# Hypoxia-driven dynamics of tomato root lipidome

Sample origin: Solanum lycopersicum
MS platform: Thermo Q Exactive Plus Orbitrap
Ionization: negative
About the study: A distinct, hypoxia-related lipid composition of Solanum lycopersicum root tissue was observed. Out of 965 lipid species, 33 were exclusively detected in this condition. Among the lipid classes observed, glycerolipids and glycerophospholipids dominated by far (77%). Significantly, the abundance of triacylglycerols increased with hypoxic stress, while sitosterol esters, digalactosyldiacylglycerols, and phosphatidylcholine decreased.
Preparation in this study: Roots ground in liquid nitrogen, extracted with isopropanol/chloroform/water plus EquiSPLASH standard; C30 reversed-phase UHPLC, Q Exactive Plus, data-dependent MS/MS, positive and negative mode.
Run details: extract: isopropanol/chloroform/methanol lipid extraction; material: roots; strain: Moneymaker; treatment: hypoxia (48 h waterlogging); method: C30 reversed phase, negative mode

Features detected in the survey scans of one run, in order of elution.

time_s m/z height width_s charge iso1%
1310 912.670 3.8e5 11 1 59
1310 224.880 2.0e5 30 - -
1310 113.024 1.5e5 6 - -
1310 118.935 1.1e5 32 - -
1310 180.972 9.5e4 35 - -
1310 158.892 9.2e4 21 - -
1310 115.880 5.8e4 15 - -
1310 886.698 5.8e4 8 1 74
1310 119.923 5.5e4 27 - -
1312 158.969 7.3e4 13 - -
1313 353.212 1.3e5 292 - -
1313 115.924 7.3e4 13 - -
1313 204.882 6.3e4 32 - -
1313 116.931 5.1e4 23 - -
1315 134.926 5.2e4 26 - -
1316 112.980 2.2e5 50 - -
1316 680.618 1.6e5 10 1 60
1316 716.597 1.0e5 10 1 37
1316 115.916 6.9e4 15 - -
1316 239.059 6.2e4 11 - -
1316 743.616 6.0e4 8 - -
1316 165.040 5.2e4 10 - -
1318 826.551 5.8e4 8 - -
1318 210.848 5.4e4 30 - -
1320 115.924 5.4e4 22 - -
1321 145.049 4.4e5 471 - -
1323 127.039 1.0e5 18 - -
1323 112.998 9.1e4 29 - -
1325 854.628 1.1e5 11 - -
1325 193.086 5.5e4 95 - -
1329 884.685 3.2e5 10 1 49
1329 146.922 2.9e5 40 - -
1329 843.636 1.6e5 9 1 45
1333 855.635 2.8e5 10 1 54
1333 817.620 5.1e4 8 - -
1336 698.631 1.2e5 9 1 51
1336 111.007 6.9e4 127 - -
1336 158.982 6.6e4 7 - -
1336 751.610 5.5e4 9 1 64
1337 766.618 6.7e4 9 - -
